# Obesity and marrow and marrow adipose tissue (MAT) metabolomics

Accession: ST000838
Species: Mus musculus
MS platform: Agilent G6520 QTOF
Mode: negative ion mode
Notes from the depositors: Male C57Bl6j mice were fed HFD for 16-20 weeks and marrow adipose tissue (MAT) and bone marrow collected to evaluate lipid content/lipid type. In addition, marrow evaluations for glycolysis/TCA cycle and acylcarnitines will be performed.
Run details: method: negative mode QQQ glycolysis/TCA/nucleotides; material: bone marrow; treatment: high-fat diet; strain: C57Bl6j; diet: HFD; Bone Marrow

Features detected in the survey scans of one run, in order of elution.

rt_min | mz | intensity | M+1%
16.72 | 469.103 | 2.0e3 | -
16.72 | 189.494 | 1.3e3 | -
16.77 | 279.098 | 1.6e3 | 31
16.77 | 247.089 | 1.4e3 | -
16.79 | 218.068 | 3.6e3 | -
16.79 | 144.067 | 1.9e3 | -
16.79 | 261.073 | 1.5e3 | -
16.80 | 329.033 | 3.8e3 | -
16.89 | 114.020 | 5.8e3 | -
16.89 | 269.957 | 3.7e3 | -
16.89 | 156.030 | 3.4e3 | -
16.89 | 387.046 | 2.9e3 | -
16.89 | 287.925 | 1.8e3 | -
16.90 | 115.004 | 5.2e3 | -
16.90 | 211.997 | 5.0e3 | 6
16.90 | 196.023 | 4.8e3 | -
16.90 | 88.041 | 3.5e3 | -
16.90 | 285.930 | 2.8e3 | -
16.90 | 692.856 | 1.7e3 | 97
16.90 | 371.071 | 1.6e3 | -
16.90 | 271.953 | 1.6e3 | -
16.90 | 425.001 | 1.4e3 | -
16.90 | 294.001 | 1.4e3 | -
16.90 | 409.027 | 1.3e3 | -
16.92 | 233.078 | 3.4e3 | -
16.92 | 232.000 | 3.1e3 | -
16.92 | 249.974 | 2.9e3 | -
16.92 | 233.992 | 1.5e3 | -
16.92 | 253.983 | 1.2e3 | -
16.94 | 313.054 | 3.2e3 | 29
16.94 | 112.044 | 1.9e3 | -
16.95 | 351.012 | 1.6e3 | -
16.99 | 187.098 | 5.4e3 | 10
16.99 | 476.073 | 1.7e3 | -
16.99 | 211.056 | 1.5e3 | -
17.00 | 173.081 | 1.6e3 | -
17.00 | 188.981 | 1.5e3 | -
17.00 | 286.917 | 1.3e3 | -
17.02 | 247.041 | 2.3e3 | -
17.02 | 258.922 | 1.4e3 | -
17.02 | 284.268 | 1.2e3 | -
17.04 | 157.007 | 2.3e3 | -
17.04 | 179.108 | 1.4e3 | -
17.05 | 686.143 | 2.6e3 | 32
17.05 | 103.040 | 1.7e3 | -
17.05 | 251.005 | 1.5e3 | -
17.07 | 286.912 | 1.4e3 | -
17.13 | 723.972 | 1.7e3 | -
17.15 | 282.039 | 1.5e3 | -
17.17 | 686.017 | 2.3e3 | -
17.17 | 635.123 | 1.6e3 | -
17.18 | 739.947 | 2.8e3 | 31
17.18 | 710.044 | 1.8e3 | -
17.18 | 777.914 | 1.5e3 | -
17.18 | 684.017 | 1.4e3 | -
17.20 | 636.047 | 5.4e3 | 42
17.20 | 681.989 | 5.4e3 | 26
17.20 | 563.070 | 3.8e3 | 25
17.20 | 651.096 | 2.8e3 | 30
17.20 | 650.040 | 2.2e3 | -
17.20 | 673.022 | 1.4e3 | -
17.22 | 494.048 | 2.5e3 | 17
17.22 | 644.534 | 2.2e3 | -
17.22 | 674.012 | 1.3e3 | 27
17.23 | 816.009 | 2.3e3 | 27
17.23 | 154.950 | 2.0e3 | -
17.23 | 688.009 | 1.8e3 | -
17.25 | 755.923 | 1.6e3 | -
17.27 | 800.034 | 2.6e3 | 32
17.27 | 284.267 | 1.3e3 | -
17.27 | 837.985 | 1.3e3 | -
17.28 | 276.026 | 3.4e3 | -
17.30 | 236.989 | 5.0e3 | -
17.32 | 119.019 | 2.7e3 | -
17.32 | 154.995 | 2.6e3 | -
17.32 | 136.986 | 1.5e3 | -
17.32 | 235.992 | 1.5e3 | -
17.33 | 289.018 | 4.2e3 | 11
17.33 | 304.993 | 3.5e3 | -
17.33 | 170.970 | 3.2e3 | -
17.33 | 279.036 | 2.7e3 | -
17.33 | 667.091 | 2.4e3 | 33
17.33 | 228.929 | 2.1e3 | -
17.33 | 212.955 | 1.3e3 | -
17.35 | 308.994 | 3.1e3 | 13
17.35 | 703.066 | 2.1e3 | -
17.35 | 190.973 | 1.8e3 | -
17.38 | 665.113 | 2.9e3 | -
17.38 | 759.007 | 1.3e3 | -
17.38 | 686.139 | 1.2e3 | -
17.40 | 147.031 | 1.5e3 | -
17.40 | 284.270 | 1.4e3 | -
17.42 | 642.088 | 1.8e3 | -
17.42 | 522.043 | 1.3e3 | -
17.42 | 313.045 | 1.3e3 | -
17.42 | 609.011 | 1.3e3 | -
17.43 | 660.965 | 4.8e3 | 25
17.43 | 624.988 | 3.5e3 | -
17.43 | 676.940 | 3.3e3 | -
17.43 | 640.963 | 2.7e3 | 34
17.43 | 698.921 | 1.8e3 | -
17.43 | 595.017 | 1.7e3 | 47
17.43 | 568.043 | 1.7e3 | -
17.43 | 573.002 | 1.6e3 | -
17.43 | 644.996 | 1.5e3 | -
17.43 | 282.023 | 1.3e3 | -
17.45 | 558.066 | 5.0e3 | 20
17.45 | 678.934 | 2.1e3 | -
17.45 | 596.023 | 1.3e3 | -
17.47 | 560.082 | 6.2e3 | 22
17.47 | 425.083 | 4.5e3 | 22
17.47 | 309.109 | 3.4e3 | 20
17.48 | 598.039 | 1.4e3 | -
17.50 | 822.109 | 3.0e3 | 38
17.50 | 806.135 | 2.1e3 | 40
17.52 | 247.042 | 3.1e3 | -
17.52 | 917.830 | 2.7e3 | 147
17.52 | 197.808 | 1.6e3 | -
17.52 | 391.574 | 1.5e3 | 37
17.52 | 435.069 | 1.2e3 | -
17.53 | 633.089 | 2.2e3 | -
17.53 | 918.833 | 1.9e3 | -
17.53 | 470.258 | 1.5e3 | -
17.53 | 345.092 | 1.3e3 | -
17.53 | 515.286 | 1.2e3 | -
17.55 | 626.033 | 2.7e3 | -
17.55 | 610.059 | 2.4e3 | 31
17.55 | 325.024 | 1.6e3 | -
17.55 | 173.002 | 1.4e3 | -
17.57 | 295.095 | 2.5e3 | -
17.57 | 449.591 | 2.1e3 | 38
17.57 | 273.038 | 1.7e3 | -
17.58 | 656.045 | 4.9e3 | 24
17.58 | 918.497 | 3.2e3 | -
17.58 | 640.069 | 3.0e3 | 27
17.58 | 199.001 | 2.4e3 | -
17.58 | 160.842 | 2.3e3 | -
17.58 | 166.975 | 1.8e3 | -
17.58 | 503.278 | 1.6e3 | -
17.58 | 146.046 | 1.2e3 | -
17.60 | 154.945 | 2.2e3 | -
17.63 | 359.125 | 2.8e3 | 31
17.63 | 395.088 | 2.0e3 | 22
17.63 | 162.839 | 2.0e3 | -
17.65 | 96.969 | 2.8e3 | -
17.65 | 200.058 | 1.6e3 | -
17.65 | 195.811 | 1.6e3 | -
17.65 | 138.980 | 1.3e3 | -
17.68 | 461.272 | 2.2e3 | -
17.70 | 664.121 | 6.0e3 | 27
17.70 | 438.077 | 2.0e3 | -
17.70 | 325.021 | 1.7e3 | -
17.71 | 232.925 | 5.2e3 | -
17.73 | 265.084 | 5.1e3 | -
17.73 | 286.914 | 2.9e3 | -
17.73 | 173.007 | 2.0e3 | -
17.73 | 288.915 | 1.7e3 | -
17.75 | 210.934 | 1.3e3 | -
17.76 | 231.023 | 1.6e3 | -
17.76 | 230.967 | 1.5e3 | -
17.76 | 313.047 | 1.3e3 | -
17.78 | 455.087 | 2.5e3 | -
17.80 | 192.989 | 1.9e3 | -
17.80 | 504.079 | 1.8e3 | -
17.80 | 399.027 | 1.8e3 | -
17.80 | 307.080 | 1.6e3 | -
17.80 | 308.933 | 1.3e3 | -
17.81 | 290.957 | 6.3e3 | 9
17.81 | 212.964 | 4.5e3 | -
17.81 | 493.065 | 3.4e3 | -
17.81 | 380.979 | 3.0e3 | -
17.81 | 554.118 | 2.7e3 | -
17.81 | 244.940 | 2.6e3 | -
17.81 | 365.003 | 2.1e3 | -
17.81 | 291.085 | 1.7e3 | -
17.81 | 246.935 | 1.6e3 | -
17.81 | 415.042 | 1.2e3 | 30
17.83 | 426.889 | 2.1e3 | -
17.83 | 404.046 | 1.8e3 | -
17.83 | 366.964 | 1.8e3 | -
17.83 | 402.989 | 1.3e3 | -
17.85 | 273.039 | 4.9e3 | -
17.86 | 419.018 | 4.1e3 | -
17.86 | 431.038 | 1.9e3 | -
17.86 | 442.857 | 1.5e3 | -
17.88 | 398.018 | 3.0e3 | -
17.88 | 371.007 | 1.3e3 | -
17.90 | 480.072 | 3.8e3 | 22
17.90 | 154.930 | 2.4e3 | -
17.90 | 340.998 | 1.8e3 | -
17.91 | 387.002 | 4.1e3 | 12
17.91 | 363.009 | 3.5e3 | -
17.91 | 330.896 | 1.7e3 | -
17.93 | 348.962 | 2.7e3 | -
17.93 | 270.969 | 1.3e3 | -
17.93 | 368.810 | 1.3e3 | -
17.93 | 424.957 | 1.3e3 | -
17.95 | 364.939 | 3.2e3 | -
17.95 | 484.888 | 1.5e3 | -
17.96 | 194.928 | 4.5e3 | -
